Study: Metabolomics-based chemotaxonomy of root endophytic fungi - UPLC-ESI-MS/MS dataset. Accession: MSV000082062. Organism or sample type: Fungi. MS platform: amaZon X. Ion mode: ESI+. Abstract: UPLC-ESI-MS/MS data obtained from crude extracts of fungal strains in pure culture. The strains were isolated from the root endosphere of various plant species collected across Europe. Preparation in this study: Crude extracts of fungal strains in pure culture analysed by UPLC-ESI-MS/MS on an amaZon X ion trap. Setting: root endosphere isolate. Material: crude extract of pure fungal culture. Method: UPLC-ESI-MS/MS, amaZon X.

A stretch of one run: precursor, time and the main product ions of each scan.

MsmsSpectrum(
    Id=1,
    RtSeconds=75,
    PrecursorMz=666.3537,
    masses=[231.835,251.803,304.928,310.999,319.925,333.959,334.967,335.968,336.867,352.932,360.682,387.829,398.115,400.938,410.031,495.741,497.022,552.268,592.323,608.325,609.182,609.372,610.291,628.085,630.179,647.024,647.301,649.107],
    heights=[17.0,11.9,11.7,11.4,11.7,100.0,43.0,49.0,11.3,18.8,12.9,11.1,14.3,12.1,63.9,13.4,11.0,56.1,14.6,72.9,19.3,16.2,12.3,12.5,14.4,14.2,19.1,21.5]
)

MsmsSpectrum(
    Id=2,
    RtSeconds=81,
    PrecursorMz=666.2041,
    masses=[207.851,251.928,291.890,293.867,332.015,334.011,334.979,335.285,335.962,336.996,361.710,371.967,381.944,384.027,398.022,410.052,490.897,496.165,497.118,549.585,552.238,565.991,593.221,600.147,608.310,629.360,638.428,655.834],
    heights=[12.6,17.7,11.2,14.2,15.1,100.0,33.2,11.5,59.2,20.7,18.9,13.8,12.6,16.9,15.5,24.3,15.4,12.5,28.6,20.3,24.8,13.3,24.5,10.8,85.1,15.6,14.9,12.2]
)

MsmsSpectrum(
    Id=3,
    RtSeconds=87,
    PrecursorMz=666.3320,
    masses=[228.959,265.913,275.959,299.105,308.001,311.002,332.836,334.016,334.941,335.977,336.992,366.993,382.938,410.246,429.149,552.145,552.339,553.260,574.014,584.928,590.022,591.223,592.411,607.244,608.321,618.836,628.172,629.137],
    heights=[25.4,25.0,19.7,37.5,17.6,41.2,26.4,85.7,72.9,82.4,36.3,19.5,22.6,17.0,16.7,50.6,30.8,24.0,17.9,23.0,33.4,21.8,17.4,41.7,100.0,21.0,41.5,45.7]
)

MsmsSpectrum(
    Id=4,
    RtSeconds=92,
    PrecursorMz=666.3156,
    masses=[222.053,258.022,293.835,311.059,332.936,333.974,334.925,336.050,336.988,337.852,353.428,354.099,363.866,382.059,445.897,456.865,495.116,524.271,551.215,552.218,585.270,589.587,608.326,609.299,619.147,628.928,646.190,648.991],
    heights=[11.7,14.1,12.5,15.8,11.2,77.7,51.8,100.0,14.3,12.8,11.8,13.1,18.4,25.0,25.9,10.5,19.8,11.8,11.6,21.4,13.4,15.8,62.2,21.0,11.6,14.0,21.4,17.5]
)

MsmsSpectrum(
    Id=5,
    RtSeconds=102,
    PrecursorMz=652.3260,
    masses=[197.996,211.935,285.888,297.870,317.710,333.921,334.989,335.988,337.033,337.920,339.003,369.835,373.678,410.171,421.968,473.679,491.314,491.738,492.067,492.989,493.160,493.537,494.047,495.074,604.836,606.178,631.775,632.208],
    heights=[4.5,4.5,7.1,4.3,5.7,19.6,18.2,66.8,8.9,24.1,4.6,9.0,4.0,7.1,7.5,5.3,10.1,11.2,76.2,27.5,4.8,4.3,100.0,23.7,4.1,5.4,4.8,4.2]
)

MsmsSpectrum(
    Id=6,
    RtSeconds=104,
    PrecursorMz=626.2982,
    masses=[211.855,250.741,285.870,296.953,297.892,298.921,309.996,313.992,333.975,338.024,345.929,366.835,369.886,388.085,411.210,449.803,453.897,465.998,466.970,468.085,468.959,486.335,487.055,553.929,580.086,591.058,602.178,606.343],
    heights=[21.9,14.6,41.8,16.0,47.0,23.7,14.1,28.8,20.7,47.7,29.8,17.1,62.0,25.7,21.2,19.9,16.0,30.5,20.5,100.0,16.9,16.2,25.5,38.2,20.7,19.9,14.1,26.2]
)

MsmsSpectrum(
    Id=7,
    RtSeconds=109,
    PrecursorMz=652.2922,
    masses=[286.992,305.928,333.975,335.814,335.983,338.142,338.991,340.709,351.928,353.795,369.804,388.991,389.742,425.898,491.041,491.682,491.873,492.060,492.975,493.893,561.179,591.213,591.804,593.256,609.365,614.807,631.980,641.584],
    heights=[29.2,40.4,23.4,27.3,21.5,38.4,20.4,16.8,18.8,65.1,24.8,19.3,27.3,21.4,23.1,50.1,30.6,37.0,57.1,51.1,32.1,33.8,39.6,100.0,31.3,57.8,38.6,35.0]
)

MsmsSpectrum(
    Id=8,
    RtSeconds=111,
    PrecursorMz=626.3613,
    masses=[211.928,230.085,239.897,300.022,315.709,333.898,334.960,337.024,390.399,466.054,466.682,468.053,484.266,505.366,528.084,535.621,550.055,561.053,563.178,569.147,580.199,580.960,581.623,590.772,591.804,606.235,619.179,620.084],
    heights=[26.9,68.5,32.0,38.7,36.2,31.2,31.7,64.5,33.2,29.6,55.9,53.4,38.0,31.9,46.5,39.6,42.3,56.8,28.8,41.5,29.6,100.0,28.5,79.1,73.2,65.6,38.9,46.2]
)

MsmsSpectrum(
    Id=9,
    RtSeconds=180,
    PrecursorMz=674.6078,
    masses=[505.933,519.998,536.069,541.981,550.980,558.032,559.946,563.922,564.091,584.999,586.985,588.026,601.084,602.032,603.009,604.014,610.072,619.980,621.031,636.042,637.045,638.028,639.020,640.019,654.034,655.091,656.026,657.006],
    heights=[4.4,5.1,4.6,5.1,7.7,7.2,4.5,11.9,4.6,10.5,9.9,5.1,7.8,11.8,100.0,18.3,7.2,17.5,15.0,6.2,7.5,67.6,93.0,4.6,6.3,4.7,80.4,36.7]
)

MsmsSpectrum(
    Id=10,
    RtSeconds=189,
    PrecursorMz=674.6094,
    masses=[519.915,535.963,550.884,559.877,563.981,583.898,584.972,586.933,592.052,601.007,602.000,602.987,604.002,610.041,611.987,614.942,620.012,620.932,635.980,637.029,638.003,639.019,639.968,653.909,655.036,656.038,656.976,657.950],
    heights=[6.7,6.8,6.6,16.1,15.5,6.7,20.3,9.3,8.7,12.8,6.3,77.1,24.3,9.7,6.8,7.6,18.5,17.2,10.4,11.4,86.9,79.7,16.1,6.4,10.2,100.0,36.8,7.3]
)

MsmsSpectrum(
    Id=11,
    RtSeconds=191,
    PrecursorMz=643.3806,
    masses=[278.871,295.796,296.897,330.869,331.801,331.997,332.917,333.928,347.791,435.767,519.790,536.901,537.934,538.081,538.904,552.076,554.988,555.968,556.349,557.021,606.950,608.960,623.143,624.043,624.973,625.463,626.100,627.043],
    heights=[6.6,8.1,4.9,6.2,5.7,4.2,100.0,15.5,7.6,5.5,4.3,50.3,29.8,3.7,12.7,3.8,95.8,21.2,3.6,7.4,5.3,5.4,4.4,5.0,24.8,3.6,13.9,5.6]
)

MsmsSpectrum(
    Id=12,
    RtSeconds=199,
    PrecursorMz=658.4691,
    masses=[273.854,298.865,299.835,311.021,326.928,337.022,385.772,392.897,406.928,411.053,414.959,508.366,534.921,536.019,563.991,584.147,599.149,612.368,612.866,619.843,623.024,624.147,637.085,638.427,639.079,639.241,640.054,641.123],
    heights=[43.1,31.3,47.1,30.0,99.7,59.9,36.1,26.0,27.9,50.8,34.6,62.3,100.0,35.8,33.6,45.6,29.8,41.1,32.2,66.1,39.6,51.3,29.6,28.6,65.2,52.5,52.5,52.6]
)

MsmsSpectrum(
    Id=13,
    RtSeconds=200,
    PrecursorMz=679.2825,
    masses=[335.961,337.053,363.995,435.959,466.930,468.024,533.052,536.929,545.991,549.479,572.928,586.085,593.254,610.195,617.805,618.020,620.304,621.459,624.115,633.742,642.005,642.364,652.584,659.085,660.272,661.262,661.962,663.150],
    heights=[38.6,21.2,18.3,35.4,27.8,16.0,19.1,53.7,17.6,16.5,20.8,36.0,45.1,45.4,55.2,58.3,44.5,23.1,30.7,24.7,95.2,17.8,25.6,69.6,17.6,100.0,31.0,25.6]
)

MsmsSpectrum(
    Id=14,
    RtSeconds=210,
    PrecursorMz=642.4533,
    masses=[500.912,514.918,518.915,519.955,534.940,536.039,536.945,537.917,538.942,540.888,553.004,553.946,554.990,555.952,557.043,567.967,569.955,570.930,579.955,589.011,606.010,607.015,622.148,622.834,623.059,624.015,625.023,626.047],
    heights=[4.0,2.7,13.7,5.8,2.7,3.1,54.4,17.0,3.5,2.9,6.8,2.7,47.5,8.7,3.1,6.3,2.6,4.6,2.7,12.6,9.6,26.5,6.3,2.9,4.3,100.0,59.2,12.4]
)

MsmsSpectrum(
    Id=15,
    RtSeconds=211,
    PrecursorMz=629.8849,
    masses=[302.897,319.928,332.954,333.895,334.218,334.953,335.971,336.202,336.975,340.335,385.963,386.741,419.149,428.803,441.866,473.741,554.510,561.085,567.994,581.956,595.178,595.968,610.100,611.007,611.217,611.783,612.163,613.207],
    heights=[6.2,6.8,6.3,49.1,10.4,46.9,43.8,8.8,24.4,9.0,8.3,8.3,5.8,10.2,7.2,5.9,6.7,8.2,6.0,17.2,6.5,8.6,70.8,15.4,9.1,19.6,100.0,72.6]
)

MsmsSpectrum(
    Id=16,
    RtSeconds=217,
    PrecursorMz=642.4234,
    masses=[491.956,509.872,515.926,521.939,523.976,524.903,531.891,536.866,538.986,539.858,541.906,549.952,552.031,554.943,559.973,561.967,562.978,567.929,568.986,569.967,570.968,578.023,578.946,579.919,606.053,607.035,623.994,625.040],
    heights=[39.1,45.9,30.2,24.8,49.5,23.6,29.6,25.8,64.2,29.2,26.0,33.3,21.3,56.0,25.5,31.6,34.3,100.0,32.2,86.6,30.1,63.7,24.4,44.4,76.8,31.6,62.5,21.5]
)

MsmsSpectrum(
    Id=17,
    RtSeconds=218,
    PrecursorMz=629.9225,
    masses=[201.834,221.959,280.075,292.308,294.929,306.845,329.882,330.741,332.001,332.709,333.912,334.091,334.998,335.944,357.381,435.866,453.711,473.334,502.929,513.430,514.923,571.116,584.006,594.144,610.281,610.908,612.080,612.275],
    heights=[20.4,13.5,12.2,21.4,15.3,13.8,14.3,12.9,21.3,18.4,100.0,32.7,57.8,64.6,13.7,26.5,15.2,17.2,23.6,15.4,15.7,13.5,21.1,53.1,30.7,18.2,14.4,20.4]
)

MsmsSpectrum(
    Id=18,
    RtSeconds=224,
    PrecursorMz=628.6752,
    masses=[216.928,217.866,230.067,252.928,256.119,277.928,291.835,313.740,330.007,331.022,333.927,334.081,335.006,335.995,388.710,407.053,444.471,499.983,509.491,524.084,539.272,543.054,555.085,566.929,592.136,598.683,609.144,611.274],
    heights=[14.9,11.0,26.0,16.6,20.6,15.1,31.3,11.0,13.3,14.6,100.0,31.3,26.4,61.2,11.9,11.3,28.0,12.7,12.7,15.8,12.5,17.1,16.4,10.5,31.5,10.8,21.5,19.0]
)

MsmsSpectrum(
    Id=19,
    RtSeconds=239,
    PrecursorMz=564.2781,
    masses=[232.867,307.804,334.051,336.022,421.428,452.772,457.835,461.742,472.959,474.772,475.865,482.305,496.084,500.867,501.127,503.275,504.116,506.020,518.147,519.928,527.932,528.898,537.084,544.203,545.122,546.986,547.241,559.396],
    heights=[10.9,10.4,10.5,11.5,10.2,29.0,17.0,26.0,11.3,9.4,34.9,36.8,13.8,46.9,20.4,18.7,24.6,12.4,17.6,16.0,42.9,17.5,11.0,18.1,19.0,45.8,100.0,10.1]
)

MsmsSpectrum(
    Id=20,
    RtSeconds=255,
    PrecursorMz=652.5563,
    masses=[284.335,353.757,354.709,362.928,371.053,373.743,396.240,435.814,458.678,459.309,466.928,467.963,481.772,507.178,525.865,538.085,568.053,592.121,602.617,615.076,616.809,617.113,618.616,632.902,634.975,635.237,636.202,646.709],
    heights=[20.3,22.3,26.9,19.5,18.2,26.8,18.9,53.1,47.1,39.1,18.2,19.1,35.6,23.9,18.7,26.7,23.1,20.7,30.0,51.1,21.0,33.1,36.8,26.4,36.4,82.1,100.0,32.1]
)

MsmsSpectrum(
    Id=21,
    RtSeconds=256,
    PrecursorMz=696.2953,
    masses=[223.803,264.861,337.079,389.772,397.083,402.931,411.971,490.928,512.003,564.773,591.166,620.138,635.266,647.656,650.243,652.946,653.964,658.844,662.933,675.937,676.384,677.215,678.585,679.007,679.312,680.348,693.805,694.206],
    heights=[9.5,8.1,8.1,9.8,8.7,9.3,11.9,7.8,10.2,7.7,15.6,9.0,7.6,7.5,9.7,9.3,7.5,14.4,9.5,12.5,9.6,15.3,11.2,30.4,100.0,33.4,7.5,7.5]
)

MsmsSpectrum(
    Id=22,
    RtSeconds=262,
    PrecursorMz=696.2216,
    masses=[250.053,274.085,338.009,373.022,412.103,432.043,437.879,440.017,469.928,484.897,505.962,513.446,564.960,592.111,611.776,623.147,641.709,648.897,650.044,650.709,655.022,659.304,676.150,677.240,678.054,679.338,680.178,694.347],
    heights=[23.2,23.6,75.2,27.6,44.3,34.2,38.7,43.3,24.1,26.0,45.4,40.5,39.1,38.1,43.3,36.0,25.0,29.3,25.8,36.9,32.7,31.1,46.0,98.8,25.7,96.6,34.9,100.0]
)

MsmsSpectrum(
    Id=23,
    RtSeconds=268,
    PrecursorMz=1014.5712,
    masses=[465.881,466.840,486.887,535.017,562.896,563.987,579.964,580.948,581.981,582.925,598.966,615.018,659.021,676.995,693.039,694.017,695.026,714.659,714.989,715.575,716.057,719.810,721.226,800.870,801.557,801.890,802.270,802.398],
    heights=[4.3,4.8,3.4,4.7,41.1,6.9,9.0,39.4,3.4,19.2,4.1,5.6,33.1,20.2,16.3,52.1,100.0,3.1,4.7,4.7,4.3,3.3,3.6,6.5,24.8,10.5,8.7,3.2]
)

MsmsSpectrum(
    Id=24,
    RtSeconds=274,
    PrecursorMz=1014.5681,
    masses=[549.178,594.111,610.834,642.332,646.116,656.053,659.019,692.945,693.926,695.009,703.939,730.148,735.928,740.028,758.009,767.906,777.773,802.447,820.368,821.741,837.866,874.804,927.054,964.272,975.123,977.015,994.196,996.177],
    heights=[19.6,21.7,22.2,29.4,22.5,24.9,53.3,30.2,38.1,100.0,19.6,85.4,23.0,36.3,25.6,23.8,22.8,20.6,36.1,21.9,23.3,26.6,21.9,22.1,26.8,43.1,51.8,19.9]
)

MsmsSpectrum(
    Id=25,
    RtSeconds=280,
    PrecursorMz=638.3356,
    masses=[249.897,317.024,342.923,348.022,359.958,418.741,449.733,453.772,460.849,481.874,487.868,516.730,523.875,524.814,538.806,551.925,561.241,566.023,566.898,573.961,591.012,601.983,604.977,617.879,618.147,618.484,619.989,621.211],
    heights=[26.2,43.0,20.7,26.2,33.2,21.9,22.3,22.6,29.5,21.3,35.8,31.4,50.4,30.1,23.0,26.2,39.1,20.9,67.9,22.6,22.4,83.8,50.9,20.8,28.8,25.3,100.0,32.6]
)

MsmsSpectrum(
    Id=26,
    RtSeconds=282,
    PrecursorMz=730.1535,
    masses=[336.022,342.858,343.912,351.897,419.709,458.834,487.053,489.835,504.960,537.896,542.060,598.872,602.965,636.022,648.991,654.945,657.204,671.244,682.303,683.284,687.898,693.101,700.147,711.010,712.338,713.394,717.526,721.507],
    heights=[32.0,100.0,26.0,25.0,46.5,37.8,47.7,26.8,76.5,26.3,32.3,27.0,49.3,33.3,28.5,33.9,43.5,28.4,32.3,82.7,43.3,58.0,47.8,54.7,32.8,33.2,35.5,32.3]
)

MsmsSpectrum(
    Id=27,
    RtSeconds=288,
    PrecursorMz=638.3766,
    masses=[281.957,327.772,333.844,344.897,398.834,414.710,425.909,482.085,493.835,516.896,522.178,539.619,554.004,574.303,575.022,588.991,591.148,592.929,594.053,603.553,604.069,611.896,617.897,618.119,619.075,619.211,619.443,620.960],
    heights=[71.0,57.3,58.9,22.7,31.1,60.9,40.0,20.9,46.7,26.0,22.7,33.2,25.9,60.3,100.0,27.5,32.9,25.4,67.7,28.5,22.2,39.5,20.7,66.2,49.3,34.2,21.1,66.3]
)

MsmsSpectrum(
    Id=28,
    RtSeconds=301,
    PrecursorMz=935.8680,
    masses=[553.022,576.272,598.997,605.960,627.803,639.015,639.963,641.116,641.988,642.550,642.991,653.895,685.147,721.898,727.835,796.022,799.933,823.122,862.085,867.272,867.772,886.149,889.200,897.771,898.097,915.791,916.055,917.388],
    heights=[9.7,7.2,9.8,5.6,5.5,7.8,7.3,6.0,100.0,6.9,10.5,5.9,4.4,8.3,7.5,7.8,7.2,5.4,6.2,9.4,6.3,5.8,11.6,4.3,7.4,4.8,5.5,6.6]
)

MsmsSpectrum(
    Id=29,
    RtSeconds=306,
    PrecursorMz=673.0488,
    masses=[212.022,237.272,332.113,342.922,356.803,362.868,473.141,474.085,491.902,511.084,528.772,557.044,571.914,583.897,601.959,611.523,612.118,613.154,614.235,621.461,625.214,635.028,637.022,653.033,654.030,654.221,654.926,656.012],
    heights=[21.3,25.4,19.5,28.4,19.8,23.4,27.5,33.9,28.0,22.9,28.2,24.5,31.6,27.1,18.8,48.1,24.4,48.5,74.4,20.6,24.7,32.6,25.4,100.0,20.5,99.9,39.8,38.8]
)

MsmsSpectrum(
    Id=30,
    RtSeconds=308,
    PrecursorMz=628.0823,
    masses=[304.381,308.334,334.074,339.087,348.960,354.866,441.710,458.959,502.868,516.019,526.022,538.889,539.946,553.116,562.024,564.135,565.018,572.987,574.334,580.115,583.110,583.890,607.954,608.311,609.067,611.022,611.262,626.116],
    heights=[50.2,33.6,40.0,75.5,34.0,25.0,30.8,37.0,26.8,34.0,24.2,54.0,46.1,41.3,63.1,97.0,28.1,50.8,29.7,41.2,29.1,24.8,79.8,26.2,100.0,89.3,27.1,23.0]
)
